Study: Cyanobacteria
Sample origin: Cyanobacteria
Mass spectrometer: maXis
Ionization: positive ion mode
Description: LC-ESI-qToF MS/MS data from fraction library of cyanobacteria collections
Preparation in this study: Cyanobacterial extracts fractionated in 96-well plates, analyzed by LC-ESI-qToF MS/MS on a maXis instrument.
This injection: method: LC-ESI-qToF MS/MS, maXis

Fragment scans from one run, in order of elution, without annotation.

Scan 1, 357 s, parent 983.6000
strong (>30%): 109.1063 144.0988 249.1047 266.1174 281.1883 334.9149 354.2630 391.2677 408.9488 443.1381 489.3034 511.1742 526.6733 549.3422 555.1399 562.1530 566.2797 583.0239 583.4132 606.3856 609.2999 618.3622 631.2556 640.1920 691.2417 691.2993 692.4090 696.6729 775.1180 915.7197 926.4402 937.5276 942.6204 979.5678 980.4706 980.5989

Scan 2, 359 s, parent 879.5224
strong (>30%): 158.9691 242.9305 259.1831 358.1689 375.2906 391.2752 404.2454 407.2759 448.2632 499.1688 507.2668 515.3260 516.4018 526.1385 576.1388 614.3892 625.1847 640.1158 696.7720 717.4362 755.2231 776.3643 782.6539 790.2775 803.5016 818.2183 818.3890 830.4799 847.5566 853.5591 857.5598 864.3859 864.8892 876.4513 877.2947 877.5231

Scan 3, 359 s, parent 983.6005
strong (>30%): 100.0002 157.1078 168.1097 210.0669 222.0976 298.2123 316.0849 317.1827 329.9473 351.9554 390.2563 393.2617 442.0575 467.6865 479.3308 507.1099 515.3215 518.3618 611.3882 613.1331 694.3839 697.4498 731.7819 750.7833 771.2823 807.3026 835.4883 845.1338 846.0424 900.4149 901.5917 914.4005 914.6292 961.6631 975.0835 981.5820

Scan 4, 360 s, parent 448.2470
strong (>30%): 328.7017 336.2229 342.1950 350.2302 350.7232 355.2284 355.7189 356.7063 364.2223 377.7315 378.2278 383.7416 384.2431 384.7362 385.7501 391.2375 398.7536 412.7512 413.2548 425.7555 434.2747 434.7711 435.2819 439.2626 439.7603 440.2851
medium (5-30%): 280.1674 301.1989 315.1819 334.6996 359.7332 387.2380 390.2310 407.7521 425.2654 441.2684

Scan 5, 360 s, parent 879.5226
strong (>30%): 180.0867 184.0960 189.1306 226.9519 267.0754 333.1829 351.2796 390.2520 397.2335 406.3082 407.8781 428.0812 443.0533 448.2692 448.7592 508.2832 512.1094 515.3119 543.3579 554.2389 556.2834 580.7809 599.2117 673.6532 753.6753 793.6200 794.3939 818.2458 832.4243 836.0397 838.2853 851.5770 852.5794 860.5978 873.5717 877.5908

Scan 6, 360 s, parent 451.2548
strong (>30%): 448.2699 448.7707 449.2727
medium (5-30%): 267.1421 350.2264 377.7322 434.2680 434.7718 440.2805
weak (<5%): 152.0711 281.1397 293.1747 303.1593 315.2077 328.1942 328.6970 351.2292 364.2248 368.2224 377.2454 378.2284 378.7342 383.7520 384.2472 384.7396 385.2301 385.7433 390.2233 390.2494 391.2333 398.7524 412.7652 413.2513 413.7487 426.2630 439.2661

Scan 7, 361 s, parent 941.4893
strong (>30%): 895.5280 896.5344
medium (5-30%): 211.1063 214.1445 221.1138 227.9784 392.2595 400.6638 409.1169 417.0403 438.8202 448.2880 448.7643 478.2112 501.2245 507.2886 511.3036 531.3179 547.2336 555.2841 564.0928 628.4075 669.1772 676.2917 683.5808 708.3282 742.8533 823.5167 867.5281 879.5613 880.4258 880.5687 882.5824 897.5330 899.5225 901.5429

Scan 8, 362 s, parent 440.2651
strong (>30%): 292.6879 349.2983 378.7410 383.7478 384.2475 390.2130 390.7675 426.2924 426.7877 429.3012 431.2868
medium (5-30%): 166.0877 321.1538 321.6819 335.1864 339.2220 345.1377 348.7444 369.7479 370.2188 370.7226 389.2661 392.2322 412.7682 417.2154 426.8271 427.2971

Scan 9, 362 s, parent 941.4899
strong (>30%): 895.5330 896.5332
medium (5-30%): 154.1584 250.0570 254.2155 270.1102 359.1788 430.2295 487.3195 521.1973 533.2723 551.2309 561.2986 627.2512 630.2852 640.3221 644.3015 707.3409 877.5354 879.5661 881.5830 896.6482 897.5478 898.5252 899.5281 900.7251 901.5543 902.5417 930.9146 937.5078
weak (<5%): 165.1273 269.9976 349.1124 391.2633 534.1064 675.2995

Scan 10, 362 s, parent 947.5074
strong (>30%): 879.5684 880.5682 901.5442 902.5494
medium (5-30%): 171.0900 218.9178 320.1453 377.1698 409.2743 441.2209 519.2863 539.2792 612.9692 634.3135 677.7922 680.3851 693.3195 725.3265 730.8829 747.4116 756.2623 783.4890 851.5659 881.5767 882.5515 895.5305 897.5447 898.5499 901.3046 901.6810 903.5591 904.5527 943.5381 944.4451 944.5027 944.5508

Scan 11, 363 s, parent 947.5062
strong (>30%): 879.5651 880.5729 901.5500 902.5488
medium (5-30%): 881.5718 897.5287 898.5250 898.5643 899.5269 903.5537 904.5507 943.5459 945.5253
weak (<5%): 225.0195 240.0451 277.1169 351.2388 371.1882 435.3382 448.2631 468.3106 482.2149 527.1842 529.3111 544.2772 653.2989 675.3024 682.8115 692.4343 701.3125 857.5945 880.6863 933.0288 938.3248 943.9891 944.5203

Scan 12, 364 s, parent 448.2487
strong (>30%): 320.6908 328.1974 328.6980 377.7319 378.2318 398.7520 399.2540 412.7529 425.7579 434.2723 434.7743 439.2639
medium (5-30%): 225.0971 258.1340 267.1414 321.1902 342.7008 350.2269 350.7221 355.2179 363.2296 364.2230 377.2334 378.7365 383.7503 384.2463 384.7383 385.2391 385.7450 389.7297 390.2273 411.7639 412.2605 413.2516 426.2623 439.7672

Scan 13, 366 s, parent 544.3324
strong (>30%): 168.0606 217.0755 221.1376 228.1227 256.0559 291.2426 293.1169 297.1614 306.0920 307.2700 373.1691 373.6575 374.2693 395.4785 400.3135 438.2620 441.7810 443.7031 446.1587 448.7813 449.2621 452.8461 467.2488 490.2407 497.3472 498.4839 499.2396 507.8089 514.3453 521.7561 522.2426 526.7638 530.3741 541.3347 541.8953 542.3273

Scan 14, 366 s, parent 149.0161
strong (>30%): 135.1040
medium (5-30%): 76.0677 89.9402 105.9514 108.0775 120.0834 123.9671 128.9507 132.0012 134.0955 146.0810

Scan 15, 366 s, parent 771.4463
strong (>30%): 199.1481 217.1224 226.9555 243.1351 245.1531 274.1630 292.2318 305.1562 315.1266 325.0564 325.1461 327.2055 339.1926 345.1339 371.1535 426.2593 436.1980 441.7978 448.2805 449.7768 457.2569 458.3554 479.2477 498.9062 534.2764 589.0111 638.2790 666.0410 682.3277 705.8043 705.8678 738.5154 750.5102 751.5600 755.4312 767.8866

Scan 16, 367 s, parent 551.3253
strong (>30%): 114.0860 153.1000 176.0370 200.1039 246.1916 271.1568 287.1420 296.1123 332.1264 352.1302 392.1844 417.6946 418.8831 421.6818 431.2159 437.2039 448.2646 455.2415 455.7512 459.2885 467.7459 488.2769 490.3547 490.7338 491.2409 506.7416 515.2484 525.2593 525.7771 548.4455 549.3332

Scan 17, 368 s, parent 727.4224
strong (>30%): 128.0639 133.0641 199.0300 202.0086 207.1033 209.0121 239.0437 243.9454 277.1562 361.1573 371.0726 378.1714 385.0679 390.2085 415.2254 442.0901 448.7851 458.2314 499.2657 512.2217 546.1723 549.1575 576.2285 576.3819 582.3018 613.7717 630.2793 637.3787 639.3345 647.4514 675.3118 700.1578 706.3535 708.8310 714.8201 725.3399

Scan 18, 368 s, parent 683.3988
strong (>30%): 107.0825 135.0017 151.1584 160.1176 172.0256 184.1201 218.0556 270.9758 276.1765 278.2042 279.1177 298.9201 301.1400 339.1263 359.2274 406.1795 407.0021 440.8441 443.0614 448.2667 471.1825 508.2614 550.2260 571.2330 571.2663 585.1482 619.2961 632.3143 653.3488 653.7711 663.4440 673.1776 675.1566 676.2896 679.5331 679.8911

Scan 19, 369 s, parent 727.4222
strong (>30%): 134.9995 164.0395 189.1333 252.0748 270.9955 276.2791 289.1237 301.1528 322.1850 332.9394 369.9925 396.2108 434.1801 448.2655 448.7690 449.2786 450.3084 479.8226 489.2143 493.2412 509.2761 545.2009 557.2506 579.1901 581.2220 614.4426 631.2692 646.3735 650.0723 655.8134 658.3203 683.3569 708.3280 725.3449 725.4404 725.5388

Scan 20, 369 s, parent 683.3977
strong (>30%): 133.0825 137.0908 160.0824 168.1069 175.1036 199.1255 212.0615 254.1232 322.1493 324.2565 331.2567 360.2088 370.6742 388.1162 391.2432 401.9953 406.2582 407.2633 407.9986 419.2296 435.2090 448.2740 448.7768 495.2188 500.8413 543.3299 567.0364 573.2231 609.7309 638.3238 638.3791 646.3837 664.4134 667.2274 680.4622 681.4023

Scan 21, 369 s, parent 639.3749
strong (>30%): 166.1414 184.1094 205.0892 218.1527 227.9573 229.1246 255.0218 266.1363 270.9825 313.1441 320.1557 322.8855 329.1484 356.2276 365.2839 374.0728 375.2017 395.1934 425.0848 432.0306 440.2846 441.7807 448.2626 448.3890 448.7895 454.3886 455.8108 465.8586 490.2184 503.3072 514.2642 533.8392 553.2924 576.9647 607.3303 618.4250

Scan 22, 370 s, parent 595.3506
strong (>30%): 105.0698 111.0541 156.0717 159.1221 161.0963 199.0975 257.1270 271.0678 288.6909 299.2129 301.1463 301.1990 303.1362 315.2290 316.1200 317.1213 318.1081 319.2343 320.2698 363.2711 374.1577 417.3412 442.3165 446.6800 449.2746 452.8672 470.1727 510.2783 528.8668 535.2704 547.7971 574.7825 587.7415 592.3725 592.4548 593.3610

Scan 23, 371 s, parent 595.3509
strong (>30%): 115.0360 133.0986 158.0144 209.1158 212.1369 219.8933 225.0223 246.0606 246.1074 258.1075 259.1636 287.1172 287.1425 295.2330 297.1990 301.1380 315.2360 317.1168 318.2145 331.1626 332.2028 384.7285 389.2383 410.2085 415.1648 428.6826 437.1293 470.2545 474.2331 509.2612 510.2765 523.2934 551.3706 568.3214 591.7524 592.4284

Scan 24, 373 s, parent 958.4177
strong (>30%): 313.2155 360.1710 409.1923 593.2349 658.2989 675.2976 676.3142 693.3161 707.3317 725.3479 726.3484 727.3436 728.3555
medium (5-30%): 133.0641 146.1217 163.1079 182.0199 186.8440 239.0284 259.1667 310.1263 457.2096 495.1611 519.2086 522.3558 525.8228 555.1769 605.2231 605.3406 639.2823 657.3110 708.3483 770.4357 794.5744 891.4842 955.5344

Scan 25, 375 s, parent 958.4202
strong (>30%): 234.1367 359.1600 409.1988 555.1761 593.2209 594.2271 663.3447 675.3044 676.3074 679.3484 693.3148 707.3300 725.3414 726.3447
medium (5-30%): 163.1491 239.0308 377.1648 410.1992 493.1660 508.2527 523.1637 537.1566 539.1723 553.2308 625.2546 626.2571 657.3134 677.3080 690.3307 694.3172 708.3291 709.3444 727.3317 727.3715 728.3492 743.3468

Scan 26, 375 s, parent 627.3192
strong (>30%): 132.0995 182.1140 195.1022 196.0735 199.1704 217.0691 218.0799 257.0758 301.1367 308.9010 317.2177 333.8624 349.1827 353.2104 364.0071 406.9582 430.3942 496.2346 503.3384 513.8627 531.7720 542.0226 558.3552 565.2371 568.7674 579.3477 598.8365
medium (5-30%): 185.0395 353.9327 424.9084 603.1443 625.3962

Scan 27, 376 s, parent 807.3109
strong (>30%): 136.0291 359.1596 377.1689 409.1964 410.1953 492.1729 523.1605 524.1776 525.1938 554.1993 572.2101 574.1959
medium (5-30%): 190.1639 233.1456 278.0914 309.1111 360.1689 378.1751 400.0707 402.0442 441.2834 468.0967 472.1339 475.1736 493.3388 522.1700 539.1917 540.1830 557.2510 568.1984 585.8085 602.1705 739.2931 771.3232 773.5052 805.3232

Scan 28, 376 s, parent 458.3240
strong (>30%): 315.1801 441.3210 442.3219
medium (5-30%): 108.0527 133.0882 142.0634 151.0192 156.0792 165.0926 171.0679 177.1128 209.1176 210.1273 227.1243 228.1287 247.2040 248.2094 253.1473 291.2313 294.6897 308.0519 316.1849 317.1781 335.2696 358.2477 375.2171 389.1954 396.2857 397.2813 414.2816 434.7736 442.3794 456.2617 456.7379
weak (<5%): 73.9974 119.0491

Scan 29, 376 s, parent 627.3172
strong (>30%): 215.0522 217.0682 218.0758 252.1540
medium (5-30%): 107.0826 121.0902 127.0369 167.1691 185.0423 186.0453 188.1167 191.1366 211.1266 230.1078 233.1183 269.1047 281.1999 319.2166 331.2243 352.9452 356.9005 373.6960 399.1756 409.1755 409.2178 410.1886 422.8887 422.9296 441.2040 442.1283 459.4212 475.1743 490.7256 608.7735 623.8217 625.4052

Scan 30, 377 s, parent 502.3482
strong (>30%): 359.2064 485.3472
medium (5-30%): 121.0625 133.0858 165.0898 177.1162 209.1165 247.2089 271.1509 291.2335 292.2360 335.2578 360.2112 421.2176 486.3508
weak (<5%): 112.0484 123.1134 147.0795 149.0975 155.0691 158.9692 189.1282 211.1308 221.1366 234.1358 235.1374 243.0485 248.2082 323.0700 344.9310 374.1441 382.1494 383.1442 442.3274 462.2070 487.3515

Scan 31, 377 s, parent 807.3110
strong (>30%): 359.1610 377.1725 378.1765 388.0312 391.1920 395.1818 409.2003 524.2076 540.1843 572.2018
medium (5-30%): 146.9942 154.1214 190.1415 216.0166 239.0290 239.1512 266.0504 309.1162 399.0586 402.0428 436.2234 438.1416 440.0911 460.0846 474.1705 492.1780 494.1955 506.1917 522.1763 523.1735 537.2047 554.1982 555.2056 556.1939 590.2607 739.2988

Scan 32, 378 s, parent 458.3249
strong (>30%): 315.1806 441.3216 442.3277
medium (5-30%): 107.0580 121.0653 133.0849 165.0900 166.0987 209.1173 210.2025 247.2043 291.2333 292.2321 313.1658 316.1835 389.2143 456.3259
weak (<5%): 127.0416 131.0838 188.0705 191.1093 210.1216 221.1556 234.8475 253.1380 317.1962 336.2708 367.6885 379.2566 396.2814 398.3137 440.1058 441.1042 450.7612 452.2158 456.2451

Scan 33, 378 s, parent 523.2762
strong (>30%): 146.0571 176.0271 182.9989 189.0461 205.1181 211.1124 233.0696 248.1695 251.0767 256.1103 267.2287 277.1469 285.2761 288.9313 299.8712 303.1747 347.1892 357.3108 365.1021 376.1895 379.1481 384.1438 399.2277 432.1555 453.2533 459.7118 464.3230 465.1552 478.2729 478.7822 479.2659 491.7141 498.2979 498.4934 521.3086 521.3480

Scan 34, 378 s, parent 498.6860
strong (>30%): 485.3455
medium (5-30%): 121.0678 133.0855 158.9642 165.0911 177.1134 209.1143 234.1345 247.2062 291.2316 359.2050 382.1505 486.3506
weak (<5%): 107.9721 120.0698 131.0724 147.0798 191.1451 207.1409 221.1319 235.1435 273.0704 278.1085 302.0738 315.1803 335.1915 335.2567 336.1249 342.1461 342.6506 351.2502 366.1295 373.1410 374.1466 480.3598 491.2773

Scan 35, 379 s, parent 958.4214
strong (>30%): 377.1724 555.1751 593.2294 675.3058 676.3112 707.3314 725.3442 726.3458
medium (5-30%): 172.0273 239.0307 359.1606 391.1875 409.1970 421.1170 503.1900 522.2100 553.2314 594.2305 595.2262 625.2612 626.2595 647.3297 657.2941 663.3430 677.3069 678.3161 679.3566 689.3224 693.3168 694.3178 708.3359 709.3327 727.3400 728.3442 940.4584 941.4696

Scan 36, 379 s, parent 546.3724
strong (>30%): 529.3729 530.3762
medium (5-30%): 121.0644 133.0841 145.8262 159.1222 165.0952 166.0961 177.1167 209.1176 221.1405 233.1214 243.1151 247.2059 248.2101 260.0457 291.2292 292.2366 293.2193 315.1904 335.2596 338.2698 340.1648 390.0991 403.2285 403.3923 404.2383 405.2983 423.1591 486.3485 495.6934 504.6615 520.2166 525.9377 529.4669 531.3779

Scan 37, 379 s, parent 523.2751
strong (>30%): 123.1133 166.1211 187.0320 203.0341 204.0989 224.0266 237.1250 259.1415 322.0425 352.1421 441.3103 479.2684 480.2774 486.7399 508.2668 520.4269 521.3109
medium (5-30%): 161.0939 223.1517 292.1673 301.1474 322.8287 330.1136 336.1612 365.1095 384.8538 390.1462 435.2138 438.3081 442.3253 467.2304 497.7159 520.3028 520.3385 521.2565 521.3837

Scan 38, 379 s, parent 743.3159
strong (>30%): 128.9553 144.1035 154.1239 162.0957 165.0788 172.0258 180.1003 226.9534 237.0514 277.0871 324.8808 337.1325 359.1589 371.1367 377.1691 383.0757 390.1620 391.1874 394.1881 450.3217 460.1938 485.2307 492.2347 503.2034 555.1911 573.2943 581.1844 645.2770 647.3520 661.3575 675.3121 707.3270 724.3513 725.3478 727.3334 741.4338

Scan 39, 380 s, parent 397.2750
strong (>30%): 271.1541
medium (5-30%): 121.0649 133.0852 165.0897 177.1117 207.1001 209.1196 230.1361 272.1575
weak (<5%): 85.9503 91.0552 95.8685 119.0829 132.0974 135.0087 135.0803 143.0874 147.0816 154.9772 159.1153 166.0930 167.1178 171.1107 178.1158 227.1314 229.1486 247.2057 253.1565 263.1320 286.1199 291.2351 319.9456 334.0733 357.9575 368.1802 380.2680

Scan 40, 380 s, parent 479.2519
strong (>30%): 109.1039 120.0628 134.1003 142.0893 154.1187 155.0961 173.1367 176.0766 182.1193 193.0810 194.0834 207.0518 210.1300 216.1234 220.1176 234.1320 235.1369 253.0394 281.1028 294.1056 308.1180 313.1647 315.1440 320.1521 330.1492 338.0351 339.1605 345.1636 346.1622 346.2288 376.2505 377.1737 414.8728 419.2295 439.2328 477.3017
